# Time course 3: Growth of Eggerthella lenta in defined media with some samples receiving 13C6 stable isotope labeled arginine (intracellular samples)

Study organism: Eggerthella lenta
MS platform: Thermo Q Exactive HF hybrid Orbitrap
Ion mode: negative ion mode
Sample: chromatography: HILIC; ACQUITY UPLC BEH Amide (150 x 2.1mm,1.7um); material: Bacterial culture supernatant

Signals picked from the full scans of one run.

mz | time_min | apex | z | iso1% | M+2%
204.032 | 8.20 | 3.6e4 | - | - | -
335.039 | 8.20 | 3.5e4 | - | - | -
322.013 | 8.20 | 3.4e4 | - | - | -
256.086 | 8.20 | 3.1e4 | - | - | -
63.993 | 8.20 | 2.8e4 | - | - | -
394.992 | 8.20 | 2.0e4 | - | - | -
378.038 | 8.21 | 1.9e5 | - | - | -
327.079 | 8.21 | 1.9e5 | - | - | -
198.077 | 8.21 | 9.4e4 | - | - | -
262.974 | 8.21 | 7.4e4 | - | - | -
138.971 | 8.21 | 7.0e4 | - | - | -
309.059 | 8.21 | 6.7e4 | - | - | -
238.010 | 8.21 | 6.4e4 | - | - | -
121.029 | 8.21 | 5.4e4 | - | - | -
304.053 | 8.21 | 5.2e4 | - | - | -
293.176 | 8.21 | 5.1e4 | - | - | -
216.028 | 8.21 | 5.0e4 | - | - | -
190.889 | 8.21 | 4.3e4 | - | - | -
148.033 | 8.21 | 4.2e4 | - | - | -
196.029 | 8.21 | 4.2e4 | - | - | -
546.062 | 8.21 | 3.6e4 | - | - | -
343.053 | 8.21 | 3.3e4 | - | - | -
174.986 | 8.21 | 2.7e4 | - | - | -
64.773 | 8.21 | 2.0e4 | - | - | -
188.942 | 8.23 | 1.8e5 | - | - | -
304.985 | 8.23 | 1.7e5 | - | - | -
254.026 | 8.23 | 1.1e5 | - | - | -
327.005 | 8.23 | 1.0e5 | - | - | -
291.029 | 8.23 | 1.0e5 | - | - | -
256.985 | 8.23 | 1.0e5 | - | - | -
157.931 | 8.23 | 8.8e4 | - | - | -
178.007 | 8.23 | 7.5e4 | - | - | -
189.940 | 8.23 | 5.8e4 | - | - | -
478.074 | 8.23 | 5.7e4 | - | - | -
142.944 | 8.23 | 5.7e4 | - | - | -
201.973 | 8.23 | 5.6e4 | - | - | -
291.936 | 8.23 | 4.9e4 | - | - | -
80.975 | 8.23 | 4.2e4 | - | - | -
219.003 | 8.23 | 3.2e4 | - | - | -
214.039 | 8.23 | 3.2e4 | - | - | -
285.938 | 8.23 | 3.1e4 | - | - | -
288.937 | 8.23 | 3.0e4 | - | - | -
165.019 | 8.23 | 2.0e4 | - | - | -
185.947 | 8.24 | 9.7e4 | - | - | -
203.937 | 8.24 | 7.0e4 | - | - | -
257.969 | 8.24 | 7.0e4 | - | - | -
145.062 | 8.24 | 6.3e4 | - | - | -
180.066 | 8.24 | 5.9e4 | - | - | -
91.020 | 8.24 | 5.5e4 | - | - | -
143.952 | 8.24 | 5.1e4 | - | - | -
207.947 | 8.24 | 5.0e4 | - | - | -
362.876 | 8.24 | 3.7e4 | - | - | -
133.067 | 8.24 | 3.3e4 | - | - | -
292.016 | 8.24 | 3.0e4 | - | - | -
85.947 | 8.24 | 2.0e4 | - | - | -
186.934 | 8.25 | 1.2e5 | - | - | -
405.022 | 8.25 | 7.5e4 | - | - | -
359.016 | 8.25 | 2.7e4 | - | - | -
118.927 | 8.26 | 6.1e4 | - | - | -
326.967 | 8.26 | 3.5e4 | - | - | -
165.075 | 8.26 | 2.6e4 | - | - | -
147.927 | 8.26 | 1.8e4 | - | - | -
229.931 | 8.26 | 1.7e4 | - | - | -
158.939 | 8.26 | 1.7e4 | - | - | -
144.926 | 8.26 | 1.6e4 | - | - | -
231.921 | 8.27 | 6.7e4 | - | - | -
249.942 | 8.27 | 4.7e4 | - | - | -
100.953 | 8.27 | 3.0e4 | - | - | -
274.998 | 8.27 | 2.5e4 | - | - | -
199.942 | 8.27 | 2.1e4 | - | - | -
159.078 | 8.27 | 1.9e4 | - | - | -
175.925 | 8.27 | 1.9e4 | - | - | -
358.009 | 8.27 | 1.9e4 | - | - | -
103.004 | 8.27 | 1.8e4 | - | - | -
270.943 | 8.27 | 1.8e4 | - | - | -
164.035 | 8.27 | 1.7e4 | - | - | -
83.931 | 8.27 | 1.5e4 | - | - | -
238.068 | 8.28 | 1.1e5 | - | - | -
257.995 | 8.28 | 4.3e4 | - | - | -
246.060 | 8.28 | 3.1e4 | - | - | -
245.947 | 8.28 | 3.1e4 | - | - | -
263.982 | 8.28 | 3.0e4 | - | - | -
162.940 | 8.28 | 2.3e4 | - | - | -
144.956 | 8.28 | 2.0e4 | - | - | -
159.939 | 8.28 | 2.0e4 | - | - | -
137.036 | 8.28 | 2.0e4 | - | - | -
231.954 | 8.28 | 2.0e4 | - | - | -
249.923 | 8.28 | 1.8e4 | - | - | -
312.956 | 8.28 | 1.7e4 | - | - | -
172.958 | 8.28 | 1.5e4 | - | - | -
148.044 | 8.30 | 1.3e5 | - | - | -
231.866 | 8.30 | 9.8e4 | - | - | -
221.903 | 8.30 | 5.2e4 | - | - | -
243.924 | 8.30 | 2.9e4 | - | - | -
231.092 | 8.30 | 2.6e4 | - | - | -
112.040 | 8.30 | 2.2e4 | - | - | -
285.963 | 8.30 | 2.2e4 | - | - | -
296.962 | 8.30 | 2.1e4 | - | - | -
331.969 | 8.30 | 1.9e4 | - | - | -
188.888 | 8.30 | 1.9e4 | - | - | -
223.900 | 8.30 | 1.8e4 | - | - | -
238.870 | 8.30 | 1.7e4 | - | - | -
165.023 | 8.30 | 1.4e4 | - | - | -
233.155 | 8.30 | 1.4e4 | - | - | -
175.930 | 8.30 | 1.3e4 | - | - | -
144.067 | 8.31 | 2.2e5 | - | - | -
89.025 | 8.31 | 2.0e5 | - | - | -
203.104 | 8.31 | 3.7e4 | - | - | -
216.099 | 8.31 | 1.8e4 | - | - | -
146.928 | 8.31 | 1.8e4 | - | - | -
245.921 | 8.31 | 1.7e4 | - | - | -
135.011 | 8.31 | 1.4e4 | - | - | -
334.024 | 8.32 | 2.7e4 | - | - | -
88.004 | 8.32 | 2.7e4 | - | - | -
292.000 | 8.32 | 2.0e4 | - | - | -
173.950 | 8.32 | 1.6e4 | - | - | -
142.982 | 8.32 | 1.4e4 | - | - | -
241.081 | 8.33 | 8.5e4 | - | - | -
260.958 | 8.33 | 7.5e4 | - | - | -
215.115 | 8.33 | 5.2e4 | - | - | -
232.000 | 8.33 | 5.1e4 | - | - | -
314.134 | 8.33 | 5.1e4 | - | - | -
219.955 | 8.33 | 5.1e4 | - | - | -
131.083 | 8.33 | 4.3e4 | - | - | -
156.947 | 8.33 | 3.5e4 | - | - | -
258.071 | 8.34 | 9.2e4 | - | - | -
189.997 | 8.34 | 5.7e4 | - | - | -
231.052 | 8.34 | 2.3e4 | - | - | -
267.096 | 8.34 | 1.4e4 | - | - | -
245.114 | 8.36 | 1.4e5 | - | - | -
137.024 | 8.37 | 1.3e4 | - | - | -
117.929 | 8.38 | 1.6e5 | - | - | -
90.988 | 8.38 | 5.8e4 | - | - | -
273.891 | 8.38 | 5.7e4 | - | - | -
387.115 | 8.38 | 2.7e4 | - | - | -
145.927 | 8.38 | 2.2e4 | - | - | -
144.891 | 8.38 | 2.1e4 | - | - | -
128.009 | 8.38 | 1.5e4 | - | - | -
145.931 | 8.38 | 1.3e4 | - | - | -
194.906 | 8.39 | 2.2e5 | - | - | -
119.947 | 8.39 | 6.5e4 | - | - | -
299.919 | 8.39 | 6.4e4 | - | - | -
223.909 | 8.39 | 5.8e4 | - | - | -
201.906 | 8.39 | 4.8e4 | - | - | -
316.910 | 8.39 | 4.4e4 | - | - | -
195.906 | 8.39 | 4.3e4 | - | - | -
115.945 | 8.39 | 3.1e4 | - | - | -
404.105 | 8.39 | 2.7e4 | - | - | -
240.871 | 8.39 | 2.1e4 | - | - | -
144.943 | 8.39 | 1.8e4 | - | - | -
148.919 | 8.39 | 1.8e4 | - | - | -
171.911 | 8.39 | 1.8e4 | - | - | -
144.926 | 8.39 | 1.7e4 | - | - | -
144.957 | 8.39 | 1.6e4 | - | - | -
127.015 | 8.39 | 1.4e4 | - | - | -
97.931 | 8.39 | 1.4e4 | - | - | -
113.009 | 8.39 | 1.3e4 | - | - | -
248.922 | 8.40 | 1.8e5 | - | - | -
424.943 | 8.40 | 3.1e4 | - | - | -
325.862 | 8.40 | 2.0e4 | - | - | -
204.932 | 8.40 | 1.9e4 | - | - | -
275.880 | 8.40 | 1.4e4 | - | - | -
346.999 | 8.42 | 9.2e4 | - | - | -
115.923 | 8.42 | 3.4e4 | - | - | -
414.987 | 8.42 | 2.8e4 | - | - | -
362.973 | 8.42 | 2.2e4 | - | - | -
91.000 | 8.42 | 1.8e4 | - | - | -
225.898 | 8.42 | 1.8e4 | - | - | -
143.916 | 8.42 | 1.7e4 | - | - | -
409.995 | 8.42 | 1.4e4 | - | - | -
117.929 | 8.43 | 1.6e5 | - | - | -
163.897 | 8.43 | 1.1e5 | - | - | -
119.908 | 8.43 | 4.1e4 | - | - | -
171.947 | 8.43 | 3.6e4 | - | - | -
215.869 | 8.43 | 3.0e4 | - | - | -
199.851 | 8.43 | 2.8e4 | - | - | -
207.931 | 8.43 | 2.7e4 | - | - | -
326.904 | 8.43 | 2.6e4 | - | - | -
248.961 | 8.43 | 2.6e4 | - | - | -
188.933 | 8.43 | 2.4e4 | - | - | -
219.846 | 8.43 | 2.3e4 | - | - | -
294.831 | 8.43 | 1.5e4 | - | - | -
193.070 | 8.43 | 1.5e4 | - | - | -
178.903 | 8.43 | 1.5e4 | - | - | -
258.081 | 8.43 | 1.5e4 | - | - | -
121.905 | 8.43 | 1.4e4 | - | - | -
160.936 | 8.44 | 5.7e4 | - | - | -
192.929 | 8.44 | 4.2e4 | - | - | -
90.987 | 8.44 | 4.2e4 | - | - | -
258.916 | 8.44 | 3.3e4 | - | - | -
155.866 | 8.44 | 2.8e4 | - | - | -
317.830 | 8.44 | 2.5e4 | - | - | -
267.848 | 8.44 | 2.3e4 | - | - | -
194.924 | 8.44 | 2.0e4 | - | - | -
285.909 | 8.44 | 1.7e4 | - | - | -
136.910 | 8.44 | 1.4e4 | - | - | -
211.886 | 8.44 | 1.3e4 | - | - | -
315.834 | 8.45 | 3.5e4 | - | - | -
91.007 | 8.45 | 2.6e4 | - | - | -
115.925 | 8.45 | 2.5e4 | - | - | -
